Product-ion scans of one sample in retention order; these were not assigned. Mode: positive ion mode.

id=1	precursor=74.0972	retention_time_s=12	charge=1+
74.0972 : 100.0
57.0455 : 7.5
53.9852 : 1.5
54.0044 : 1.4

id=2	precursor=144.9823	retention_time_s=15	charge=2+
121.5125 : 100.0
121.4686 : 94.3
77.7427 : 72.7
121.9663 : 71.8
77.7669 : 67.2
62.9299 : 59.9
77.7769 : 57.3
121.4926 : 55.5
77.7307 : 49.5
121.5326 : 47.8
77.7615 : 31.5
77.7385 : 25.1
121.4430 : 24.9
121.4515 : 23.5

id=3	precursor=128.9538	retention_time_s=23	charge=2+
121.5130 : 100.0
77.7656 : 85.0
128.9538 : 68.9
121.4911 : 63.1
77.7766 : 60.5
77.7318 : 59.4
121.4471 : 55.1
121.5352 : 51.1
121.4748 : 47.1
121.4635 : 47.0
77.7457 : 41.7
77.7401 : 39.8
77.7228 : 26.9
77.7719 : 26.9

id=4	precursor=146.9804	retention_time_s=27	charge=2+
121.5115 : 100.0
121.4635 : 73.3
121.4898 : 63.9
77.7627 : 62.6
77.7442 : 55.9
121.5314 : 47.9
123.9644 : 47.3
77.7307 : 46.9
77.7734 : 41.0
121.4482 : 30.8
77.7681 : 30.2
77.7226 : 29.0
77.7785 : 25.9
121.4223 : 24.9

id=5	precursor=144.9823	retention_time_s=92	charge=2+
121.9664 : 100.0
121.5146 : 62.5
77.7662 : 51.4
62.9298 : 40.4
77.7313 : 37.8
121.4633 : 35.4
121.4918 : 33.4
77.7777 : 31.5
121.4463 : 29.0
77.7400 : 25.0
121.4738 : 20.8
77.7453 : 17.1
77.7729 : 16.0
121.5362 : 15.9

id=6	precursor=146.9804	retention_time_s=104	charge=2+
121.4671 : 100.0
121.5108 : 94.0
77.7626 : 72.0
77.7400 : 69.7
121.4911 : 61.0
77.7716 : 46.1
123.9649 : 45.4
121.4424 : 44.1
121.5285 : 40.4
77.7774 : 39.4
77.7281 : 34.8
64.9280 : 32.8
77.7330 : 30.7
77.7202 : 23.0

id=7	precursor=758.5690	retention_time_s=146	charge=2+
184.0734 : 100.0
758.5694 : 44.2
86.0971 : 24.0
125.0001 : 21.7
98.9847 : 11.7
71.0738 : 7.5
60.0816 : 4.1
104.1074 : 2.5
56.0503 : 1.2

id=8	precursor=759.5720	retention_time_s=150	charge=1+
184.0735 : 100.0
759.5732 : 43.8
86.0972 : 25.2
125.0001 : 23.5
185.0770 : 13.7
98.9848 : 12.9
71.0738 : 7.7
60.0817 : 4.0
87.1003 : 2.9
104.1077 : 2.6
56.0504 : 1.3
126.0033 : 1.1

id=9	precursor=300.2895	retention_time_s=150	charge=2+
62.0609 : 100.0
300.2895 : 71.0
283.2635 : 16.6
121.4711 : 10.0
121.5091 : 9.5
57.0706 : 8.9
77.7642 : 8.7
211.6155 : 7.9
121.4873 : 6.6
77.7750 : 6.3
77.7447 : 5.9
77.7310 : 5.8
95.0861 : 5.6
71.0863 : 5.5

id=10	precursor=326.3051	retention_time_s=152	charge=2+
326.3054 : 100.0
88.0764 : 61.1
70.0658 : 5.0
77.7644 : 4.5
57.0708 : 4.4
121.4688 : 4.3
121.5070 : 3.5
71.0862 : 3.1
77.7755 : 3.0
77.7390 : 2.5
77.7308 : 2.4
121.4851 : 2.4
210.9394 : 2.3
121.4418 : 2.1

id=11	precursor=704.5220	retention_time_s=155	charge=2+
184.0734 : 100.0
704.5208 : 41.8
86.0971 : 22.5
125.0001 : 20.2
98.9848 : 11.3
71.0738 : 6.9
60.0816 : 4.0
104.1074 : 2.1
121.5126 : 1.7
77.7412 : 1.6
56.0504 : 1.5
185.0762 : 1.3
121.4624 : 1.2
77.7753 : 1.1

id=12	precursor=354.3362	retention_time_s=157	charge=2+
354.3364 : 100.0
88.0764 : 57.0
103.0759 : 20.4
57.0709 : 6.9
121.5074 : 6.8
121.4887 : 6.4
70.0658 : 5.5
77.7444 : 5.5
77.7620 : 4.9
211.2006 : 4.7
121.4729 : 4.6
77.7311 : 4.3
59.0498 : 3.7
121.4615 : 3.6

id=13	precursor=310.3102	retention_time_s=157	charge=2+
310.3105 : 100.0
72.0451 : 10.3
228.2327 : 6.2
121.5148 : 6.0
77.7648 : 5.5
121.4635 : 5.1
121.4921 : 4.6
77.7764 : 4.0
77.7444 : 3.7
77.7300 : 3.3
121.4469 : 3.1
214.1878 : 2.3
77.7533 : 2.2
121.5369 : 2.1

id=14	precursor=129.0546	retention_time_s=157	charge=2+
121.4638 : 100.0
77.7634 : 77.7
121.5129 : 77.5
77.7291 : 51.4
121.4994 : 51.3
55.0549 : 51.2
77.7735 : 46.4
121.4910 : 41.7
121.5210 : 39.4
121.4478 : 33.4
121.4736 : 32.8
77.7429 : 32.4
77.7206 : 28.6
77.7674 : 25.9

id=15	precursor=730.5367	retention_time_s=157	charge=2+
184.0734 : 100.0
730.5383 : 45.1
86.0971 : 23.8
125.0001 : 21.4
98.9847 : 11.2
71.0737 : 6.3
60.0816 : 3.3
104.1075 : 2.8
77.7409 : 2.6
121.5072 : 2.4
121.4703 : 1.8
121.4437 : 1.6
301.8017 : 1.5
77.7663 : 1.4

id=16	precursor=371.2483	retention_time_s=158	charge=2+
129.0549 : 100.0
147.0653 : 66.6
111.0445 : 29.6
371.2484 : 29.4
101.0603 : 24.7
55.0551 : 16.4
71.0863 : 14.4
57.0707 : 11.5
241.1803 : 11.0
83.0500 : 9.8
259.1914 : 8.5
339.1851 : 6.1
121.5090 : 5.3
77.7401 : 4.6

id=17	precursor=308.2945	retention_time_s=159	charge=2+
308.2951 : 100.0
72.0453 : 28.9
121.4651 : 22.7
121.5106 : 22.4
77.7612 : 20.4
77.7379 : 18.6
210.2270 : 17.4
121.4401 : 13.5
121.5300 : 11.7
121.4906 : 10.5
134.0968 : 9.4
77.7717 : 8.2
121.4797 : 8.1
77.7253 : 7.7

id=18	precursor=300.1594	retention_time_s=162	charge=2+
62.0609 : 100.0
213.0911 : 82.6
300.1598 : 59.5
88.0764 : 42.0
91.0549 : 26.9
119.0496 : 22.8
283.2631 : 17.2
57.0708 : 10.7
121.5138 : 6.3
152.0620 : 5.6
71.0863 : 5.5
77.7660 : 5.3
121.4733 : 5.0
95.0859 : 4.6

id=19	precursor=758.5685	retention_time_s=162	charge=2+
184.0734 : 100.0
758.5692 : 41.2
86.0971 : 25.9
125.0001 : 22.4
98.9847 : 12.9
71.0737 : 7.3
60.0816 : 4.2
104.1075 : 2.8
56.0504 : 1.4

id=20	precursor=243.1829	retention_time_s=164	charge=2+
102.0919 : 100.0
243.1831 : 98.6
302.1959 : 54.2
193.1386 : 52.8
123.1171 : 37.9
81.0706 : 22.1
121.5106 : 17.2
77.7415 : 15.9
84.0816 : 14.8
345.2406 : 14.6
62.0609 : 12.5
121.4606 : 9.6
121.5004 : 9.6
202.1069 : 9.0

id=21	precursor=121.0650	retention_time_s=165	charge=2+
93.0705 : 100.0
91.0550 : 61.6
105.0452 : 30.4
77.7637 : 27.9
77.7412 : 26.4
95.0496 : 26.1
77.7301 : 15.2
121.0652 : 14.4
77.7775 : 9.2
77.7722 : 9.0
77.7591 : 8.3
65.0394 : 8.0
77.7192 : 7.9
77.7515 : 6.4

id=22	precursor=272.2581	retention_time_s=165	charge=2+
62.0609 : 100.0
272.2576 : 39.8
121.5103 : 32.7
121.4682 : 29.4
77.7654 : 23.7
214.1585 : 17.7
121.4449 : 17.3
77.7746 : 17.0
255.2319 : 15.8
77.7382 : 14.7
77.7437 : 14.5
77.7318 : 13.9
121.4912 : 13.8
211.3190 : 13.4

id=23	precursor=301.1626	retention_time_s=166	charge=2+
301.1628 : 100.0
214.0945 : 99.4
62.0609 : 66.6
88.0764 : 50.6
213.0909 : 27.6
91.0549 : 25.0
119.0496 : 16.7
92.0582 : 15.1
89.0797 : 14.1
120.0529 : 12.6
284.2668 : 12.6
121.4670 : 10.7
77.7639 : 7.7
77.7399 : 7.1

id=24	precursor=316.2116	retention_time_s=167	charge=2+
316.2121 : 100.0
102.0919 : 50.0
216.1228 : 14.0
100.0763 : 10.1
84.0815 : 8.9
123.1169 : 8.8
116.0533 : 8.5
81.0708 : 8.5
121.5162 : 6.0
77.7672 : 5.8
121.4907 : 5.6
176.0914 : 5.0
115.0392 : 4.7
121.4632 : 4.5

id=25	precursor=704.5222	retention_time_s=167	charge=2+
184.0734 : 100.0
704.5195 : 34.1
86.0972 : 23.8
125.0001 : 19.4
98.9847 : 11.0
71.0738 : 6.3
121.4641 : 3.7
185.0767 : 3.6
77.7636 : 3.4
121.5139 : 3.3
60.0816 : 2.9
104.1077 : 2.5
121.4857 : 2.1
121.4426 : 2.0

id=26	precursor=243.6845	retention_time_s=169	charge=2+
102.0917 : 100.0
243.6852 : 83.4
121.5106 : 76.7
77.7626 : 58.1
121.4622 : 56.1
77.7299 : 50.4
121.4895 : 47.5
77.7435 : 46.9
121.5320 : 43.4
77.7736 : 40.0
193.6401 : 39.1
121.4469 : 35.0
302.1951 : 33.0
62.0608 : 32.5

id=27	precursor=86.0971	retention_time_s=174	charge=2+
71.0738 : 100.0
86.0972 : 80.5
56.0504 : 17.2
77.7313 : 11.6
77.7441 : 11.4
77.7675 : 9.9
77.7772 : 9.6
77.7617 : 8.0
77.7876 : 5.4
77.7517 : 5.1
77.7184 : 5.0
77.7573 : 4.5
77.7386 : 4.5
54.0094 : 3.1

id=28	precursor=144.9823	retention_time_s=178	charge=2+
121.5096 : 100.0
121.9664 : 90.3
77.7407 : 81.2
121.4879 : 65.0
121.4599 : 62.8
77.7715 : 62.5
121.5319 : 61.2
121.4436 : 54.9
121.4708 : 54.1
77.7608 : 49.1
77.7178 : 45.1
77.7661 : 40.8
77.7320 : 38.4
121.5194 : 37.7

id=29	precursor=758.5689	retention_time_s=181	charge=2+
184.0735 : 100.0
758.5696 : 41.6
86.0971 : 24.4
125.0001 : 23.2
98.9848 : 13.0
71.0737 : 7.0
60.0816 : 3.9
121.4668 : 3.4
77.7414 : 2.7
104.1074 : 2.4
121.4881 : 2.1
121.5066 : 1.8
77.7760 : 1.8
77.7300 : 1.7

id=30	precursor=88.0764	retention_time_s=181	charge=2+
88.0764 : 100.0
77.7419 : 28.7
70.0660 : 26.1
72.9989 : 25.2
77.7656 : 23.5
77.7752 : 22.9
77.7288 : 22.6
77.7369 : 10.3
77.7861 : 7.6
77.7162 : 7.5
77.7490 : 7.0
54.0078 : 5.5
59.9913 : 5.4
54.3045 : 5.4

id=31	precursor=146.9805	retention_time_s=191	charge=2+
121.4655 : 100.0
77.7397 : 74.6
77.7647 : 65.2
123.9645 : 62.1
121.4879 : 54.3
77.7288 : 52.1
121.5039 : 49.3
121.4452 : 49.0
121.5151 : 47.3
121.5309 : 43.5
77.7727 : 40.4
77.7179 : 31.8
77.7591 : 30.9
121.4227 : 27.5

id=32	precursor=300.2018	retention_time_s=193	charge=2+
213.0910 : 100.0
283.1748 : 75.2
62.0609 : 68.8
89.0604 : 64.6
88.0762 : 53.1
77.7421 : 31.7
121.5147 : 31.1
91.0549 : 30.8
77.7633 : 29.9
133.0861 : 29.6
121.4724 : 23.5
121.4908 : 23.3
119.0494 : 21.6
77.7754 : 21.4

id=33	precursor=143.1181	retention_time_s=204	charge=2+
121.4657 : 100.0
77.7631 : 85.0
121.5128 : 80.5
143.1181 : 61.8
77.7296 : 58.9
77.7732 : 57.0
61.0405 : 56.6
77.7433 : 48.2
121.4913 : 48.1
121.5338 : 36.9
121.4483 : 32.5
121.4806 : 28.5
77.7378 : 25.7
121.5019 : 24.2

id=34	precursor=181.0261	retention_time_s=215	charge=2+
181.0262 : 100.0
121.4662 : 14.9
121.5073 : 14.3
77.7414 : 12.6
98.9845 : 9.8
77.7618 : 8.3
83.0498 : 8.2
121.4844 : 7.9
77.7733 : 6.8
77.7319 : 5.6
121.4393 : 5.5
77.7672 : 5.2
151.0157 : 5.1
77.7266 : 5.1

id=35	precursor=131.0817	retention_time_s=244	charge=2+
88.0764 : 100.0
121.5077 : 61.6
77.7388 : 52.8
77.7635 : 49.5
121.4595 : 41.5
121.4865 : 39.1
77.7742 : 36.8
121.4441 : 30.0
121.5287 : 29.5
70.0658 : 22.0
121.4988 : 20.3
77.7255 : 19.8
121.4344 : 18.7
77.7462 : 17.8

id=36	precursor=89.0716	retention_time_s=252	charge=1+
72.0452 : 100.0
89.0718 : 8.6
71.0692 : 2.6
60.0123 : 1.1

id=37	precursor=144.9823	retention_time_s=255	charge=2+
121.9665 : 100.0
62.9299 : 83.9
121.4633 : 63.8
77.7393 : 54.4
121.5112 : 50.5
77.7644 : 40.7
77.7749 : 33.2
121.4901 : 31.1
121.5319 : 25.9
77.7262 : 24.0
121.4379 : 21.8
121.4794 : 20.8
77.7588 : 18.8
77.7179 : 15.8

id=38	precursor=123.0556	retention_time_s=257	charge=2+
123.0556 : 100.0
80.0503 : 46.0
96.0449 : 11.2
121.4602 : 11.1
121.5099 : 9.1
77.7401 : 8.6
77.7598 : 8.1
121.4822 : 7.2
77.7737 : 6.0
77.7289 : 5.9
121.4386 : 5.6
77.7684 : 4.9
121.5266 : 4.7
121.4990 : 4.6

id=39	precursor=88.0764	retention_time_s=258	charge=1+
88.0764 : 100.0
70.0660 : 39.1
53.9874 : 1.6
68.0504 : 1.4
85.9435 : 1.0

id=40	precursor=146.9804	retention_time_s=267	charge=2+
121.4637 : 100.0
121.5075 : 94.1
77.7373 : 59.5
123.9646 : 55.5
121.5294 : 54.2
77.7281 : 49.2
77.7713 : 49.1
121.4820 : 46.3
77.7650 : 45.3
77.7590 : 42.8
121.4450 : 33.0
77.7183 : 26.8
121.4168 : 26.6
64.9282 : 25.0

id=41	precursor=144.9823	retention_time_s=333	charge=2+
121.9666 : 100.0
77.7410 : 48.0
77.7651 : 44.0
121.5094 : 43.4
62.9300 : 37.1
121.4619 : 36.6
121.4739 : 28.7
77.7304 : 25.9
121.4414 : 22.6
121.5252 : 19.2
77.7731 : 18.7
121.5010 : 16.9
77.7363 : 16.9
77.7598 : 15.9

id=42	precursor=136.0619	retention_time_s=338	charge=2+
136.0619 : 100.0
121.4612 : 24.0
121.5065 : 23.5
77.7418 : 22.0
77.7650 : 19.9
119.0356 : 19.7
121.4975 : 15.0
121.4419 : 14.9
121.5314 : 14.2
77.7358 : 12.4
121.4926 : 12.0
121.5225 : 11.7
77.7723 : 11.4
77.7260 : 10.9

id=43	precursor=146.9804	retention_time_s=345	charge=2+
121.4697 : 100.0
77.7619 : 81.1
121.4840 : 79.0
77.7307 : 68.5
123.9648 : 66.7
121.4442 : 64.4
121.5162 : 61.4
77.7437 : 57.2
121.5056 : 52.7
121.4954 : 50.7
121.5355 : 45.8
77.7775 : 44.2
77.7674 : 42.3
77.7514 : 39.2

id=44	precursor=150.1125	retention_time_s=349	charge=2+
121.5089 : 100.0
150.1126 : 95.8
77.7627 : 82.7
121.4870 : 64.2
77.7735 : 63.5
132.1021 : 56.9
77.7290 : 52.3
121.5300 : 51.4
77.7373 : 47.9
121.4432 : 46.7
121.4597 : 46.7
121.4703 : 44.5
77.7671 : 35.8
70.0659 : 35.2

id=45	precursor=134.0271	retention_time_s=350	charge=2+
88.0223 : 100.0
121.4656 : 62.7
121.5110 : 55.7
77.7424 : 39.7
77.7757 : 30.8
77.7297 : 30.7
121.4908 : 30.1
121.5303 : 25.2
77.7600 : 25.2
121.4407 : 23.3
77.7652 : 22.8
77.7371 : 19.8
77.7707 : 14.8
77.7172 : 13.7

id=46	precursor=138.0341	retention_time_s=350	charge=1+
91.0259 : 100.0
77.7628 : 71.7
121.4618 : 69.2
77.7415 : 66.6
121.4868 : 63.3
121.5039 : 54.3
77.7293 : 49.2
121.5335 : 36.2
77.7721 : 32.4
121.5225 : 27.4
121.4484 : 26.7
121.4386 : 25.6
77.7172 : 25.5
77.7531 : 22.2

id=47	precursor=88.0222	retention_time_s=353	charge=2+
88.0222 : 100.0
58.9959 : 40.8
77.7601 : 12.2
77.7377 : 11.2
61.0115 : 10.7
77.7758 : 10.0
77.7695 : 9.8
77.7312 : 8.7
77.7657 : 6.6
77.7432 : 5.8
77.7184 : 5.7
70.0657 : 4.3
77.7859 : 3.9
72.9988 : 3.6

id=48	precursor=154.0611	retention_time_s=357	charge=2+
154.0612 : 100.0
121.5072 : 20.0
77.7403 : 18.2
77.7732 : 12.1
121.4707 : 11.3
77.7655 : 11.1
77.7302 : 10.2
121.4598 : 9.6
121.4917 : 8.4
126.0661 : 7.7
121.4815 : 7.4
121.4393 : 6.8
77.7601 : 6.7
121.5331 : 6.6

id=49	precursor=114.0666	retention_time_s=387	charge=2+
114.0667 : 100.0
121.5098 : 54.5
121.4654 : 53.7
77.7663 : 26.6
77.7730 : 26.1
121.4833 : 26.1
121.5329 : 25.3
77.7285 : 22.2
121.4451 : 19.9
79.0549 : 19.6
77.7608 : 17.9
69.0705 : 15.5
77.7383 : 15.2
121.4997 : 15.1

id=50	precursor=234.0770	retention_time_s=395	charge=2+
234.0772 : 100.0
144.9931 : 89.6
77.7415 : 24.9
77.7643 : 24.2
121.4625 : 20.3
112.0739 : 18.6
121.4870 : 16.5
121.5174 : 15.9
121.5349 : 15.4
77.7297 : 14.8
212.6615 : 13.2
121.5060 : 13.0
77.7787 : 9.8
77.7693 : 9.5

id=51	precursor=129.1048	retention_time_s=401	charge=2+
129.1049 : 100.0
111.0815 : 53.3
77.7634 : 19.2
77.7401 : 18.0
121.5058 : 13.8
121.4613 : 12.6
77.7762 : 11.6
100.0937 : 10.7
121.5309 : 10.5
98.0784 : 9.9
77.7304 : 9.8
121.4730 : 9.8
101.0699 : 9.6
111.0650 : 9.0

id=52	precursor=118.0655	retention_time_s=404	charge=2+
121.4648 : 100.0
121.5082 : 96.9
77.7391 : 89.7
118.0653 : 69.1
121.4844 : 67.4
105.0449 : 63.5
121.5316 : 57.5
121.4993 : 53.2
77.7299 : 52.8
77.7665 : 52.4
77.7609 : 38.4
121.4565 : 33.8
77.7730 : 33.3
121.5221 : 28.2

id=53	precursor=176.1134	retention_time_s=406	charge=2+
129.1049 : 100.0
111.0815 : 16.5
176.1136 : 5.6
140.0795 : 3.2
121.4639 : 2.8
100.0940 : 2.5
85.0749 : 2.3
77.7400 : 2.3
98.0781 : 2.2
121.5140 : 1.7
158.0903 : 1.6
121.4915 : 1.4
77.7660 : 1.3
114.0729 : 1.3

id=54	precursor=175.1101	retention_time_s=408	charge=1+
128.1013 : 100.0
110.0781 : 20.0
111.0815 : 5.9
129.1060 : 4.3
175.1105 : 4.0

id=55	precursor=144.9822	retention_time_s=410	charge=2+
121.9665 : 100.0
121.4621 : 74.1
62.9299 : 55.9
77.7625 : 51.5
121.5022 : 50.3
77.7265 : 48.4
77.7669 : 40.0
77.7410 : 36.5
121.4432 : 35.5
121.5258 : 33.8
77.7743 : 29.2
77.7357 : 27.5
121.4893 : 26.6
121.5126 : 25.4

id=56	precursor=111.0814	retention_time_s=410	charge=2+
111.0815 : 100.0
121.5072 : 65.8
77.7391 : 56.4
121.4671 : 42.5
77.7594 : 35.3
121.5281 : 34.2
121.4842 : 34.0
101.0699 : 30.9
121.4400 : 29.2
77.7710 : 27.0
77.7171 : 21.3
77.7259 : 18.4
121.4567 : 17.9
77.7312 : 16.4

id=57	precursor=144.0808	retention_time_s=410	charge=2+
121.4630 : 100.0
77.7391 : 94.5
121.5028 : 75.1
121.4812 : 52.8
77.7593 : 48.8
77.7703 : 45.8
77.7646 : 41.0
77.7253 : 36.2
121.4472 : 34.2
77.7436 : 33.1
77.7301 : 32.8
121.5136 : 32.7
77.7166 : 32.6
121.4376 : 31.5

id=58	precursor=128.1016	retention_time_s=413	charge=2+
128.1014 : 100.0
110.0782 : 52.0
121.5071 : 51.6
77.7618 : 48.9
121.4653 : 41.3
121.5282 : 30.4
77.7735 : 29.7
77.7413 : 28.5
121.4825 : 27.2
77.7267 : 25.4
121.4377 : 16.8
77.7358 : 14.5
121.4471 : 13.2
121.4189 : 12.3

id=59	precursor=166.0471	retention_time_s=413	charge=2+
120.0811 : 100.0
103.0548 : 16.9
131.0492 : 3.0
93.0704 : 2.4
121.5069 : 2.0
79.0551 : 2.0
91.0548 : 1.8
107.0495 : 1.8
77.7629 : 1.8
149.0598 : 1.6
121.4854 : 1.5
105.0450 : 1.2
77.7736 : 1.1
77.7380 : 1.1

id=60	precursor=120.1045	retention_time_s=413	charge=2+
103.0547 : 100.0
93.0706 : 16.2
91.0548 : 14.0
105.0451 : 11.2
95.0498 : 9.5
77.7638 : 5.7
77.7411 : 5.5
77.0392 : 5.4
77.7289 : 4.9
77.7736 : 4.7
77.7579 : 4.1
77.7357 : 2.9
77.7162 : 2.8
53.0395 : 2.6

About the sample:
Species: Homo sapiens
Acquired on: Thermo Q Exactive HF hybrid Orbitrap
Run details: treatment: DON (6-diazo-5-oxo-L-norleucine); material: cultured PDAC cells; chromatography: HILIC; WatersTM CSH-C18 (2.1 x100 mm, 1.7 μm)
Dataset: Targeting Pancreatic Cancer Metabolic Dependencies through Glutamine Antagonism (Lipidomics-human)
